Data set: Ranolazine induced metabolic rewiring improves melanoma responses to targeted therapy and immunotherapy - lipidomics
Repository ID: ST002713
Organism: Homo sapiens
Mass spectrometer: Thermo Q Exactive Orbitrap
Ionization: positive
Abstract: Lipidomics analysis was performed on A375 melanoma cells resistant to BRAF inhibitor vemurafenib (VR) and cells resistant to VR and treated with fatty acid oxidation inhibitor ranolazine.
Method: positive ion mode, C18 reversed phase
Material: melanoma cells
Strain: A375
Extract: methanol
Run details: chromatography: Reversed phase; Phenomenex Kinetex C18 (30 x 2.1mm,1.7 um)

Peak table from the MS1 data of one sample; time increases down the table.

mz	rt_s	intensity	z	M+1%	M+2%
427.2678	98	1.5e5	1	22	22
445.1953	98	1.1e5	-	-	-
341.2094	98	1.0e5	-	-	-
627.4808	98	9.8e4	-	-	-
530.3259	98	9.3e4	-	-	-
526.4322	98	8.3e4	-	-	-
570.4576	98	7.0e4	-	-	-
614.4843	98	5.0e4	-	-	-
443.2410	98	4.7e4	-	-	-
347.2181	98	4.0e4	-	-	-
361.2338	98	3.9e4	-	-	-
463.3383	98	3.8e4	-	-	-
152.1073	98	2.9e4	-	-	-
241.1803	98	2.7e4	-	-	-
448.2555	98	2.5e4	-	-	-
283.1909	98	2.4e4	-	-	-
463.2662	98	2.4e4	-	-	-
211.1444	98	2.3e4	-	-	-
167.1434	98	2.3e4	-	-	-
153.1278	98	2.3e4	-	-	-
154.1423	98	1.9e4	-	-	-
243.1597	99	1.0e5	-	-	-
510.3571	99	9.6e4	-	-	-
371.2801	99	3.5e4	-	-	-
215.1647	99	2.3e4	-	-	-
152.0710	99	2.2e4	-	-	-
311.2222	99	2.2e4	-	-	-
323.2951	99	1.9e4	-	-	-
336.3267	101	2.6e5	-	-	-
412.3908	101	1.1e5	-	-	-
229.1440	101	9.2e4	-	-	-
383.3164	101	7.1e4	-	-	-
651.4436	101	4.0e4	-	-	-
245.1389	101	3.5e4	-	-	-
177.0439	101	2.1e4	-	-	-
185.1541	101	2.0e4	-	-	-
508.3778	102	1.5e5	-	-	-
482.4063	102	1.0e5	1	25	-
506.3618	102	7.6e4	-	-	-
297.0831	102	7.1e4	-	-	-
360.3632	102	7.0e4	-	-	-
463.1316	102	6.5e4	-	-	-
445.1211	102	3.5e4	-	-	-
265.2168	102	3.1e4	-	-	-
199.1809	102	2.5e4	-	-	-
527.4351	102	2.4e4	-	-	-
438.3800	103	8.1e4	-	-	-
352.3216	103	7.0e4	-	-	-
676.4557	103	6.5e4	-	-	-
250.0868	103	3.9e4	-	-	-
394.3538	103	3.8e4	-	-	-
221.1541	103	3.0e4	-	-	-
179.1434	103	2.7e4	-	-	-
395.3167	103	2.6e4	-	-	-
332.1710	103	2.5e4	-	-	-
243.1235	103	2.5e4	-	-	-
472.3277	103	2.2e4	-	-	-
150.0917	103	2.1e4	-	-	-
191.1434	103	1.9e4	-	-	-
464.3148	104	2.7e5	1	31	-
410.3748	104	6.1e4	-	-	-
251.0473	104	5.6e4	-	-	-
446.3119	104	2.9e4	-	-	-
177.0914	104	2.0e4	-	-	-
650.4404	106	1.1e5	-	-	-
628.5009	106	3.8e4	-	-	-
545.3097	106	2.0e4	-	-	-
379.2850	107	2.9e5	1	27	-
299.2587	107	1.3e5	-	-	-
401.2661	107	1.1e5	-	-	-
396.3113	107	7.6e4	-	-	-
584.4733	107	5.6e4	-	-	-
213.1601	107	2.9e4	-	-	-
244.1549	107	2.5e4	-	-	-
416.2653	107	2.2e4	-	-	-
132.1025	107	2.1e4	-	-	-
283.2273	107	2.1e4	-	-	-
476.3595	107	2.1e4	-	-	-
234.1342	107	2.0e4	-	-	-
540.4476	108	6.3e4	-	-	-
677.4593	108	3.1e4	-	-	-
234.1493	108	2.4e4	-	-	-
249.1489	108	2.3e4	-	-	-
173.0816	108	2.0e4	-	-	-
387.3112	110	2.8e5	-	-	-
496.4217	110	7.9e4	-	-	-
452.3137	110	7.7e4	-	-	-
312.3627	110	6.3e4	-	-	-
226.1443	110	2.4e4	-	-	-
488.3229	110	2.1e4	-	-	-
405.3000	111	8.3e4	-	-	-
139.0950	111	4.4e4	-	-	-
132.1434	111	2.8e4	-	-	-
400.3790	112	8.3e4	-	-	-
452.3953	112	7.9e4	-	-	-
256.2637	114	2.6e5	1	19	-
412.3903	114	1.4e5	-	-	-
497.4327	114	7.1e4	-	-	-
359.2183	114	5.3e4	-	-	-
498.4370	114	4.5e4	-	-	-
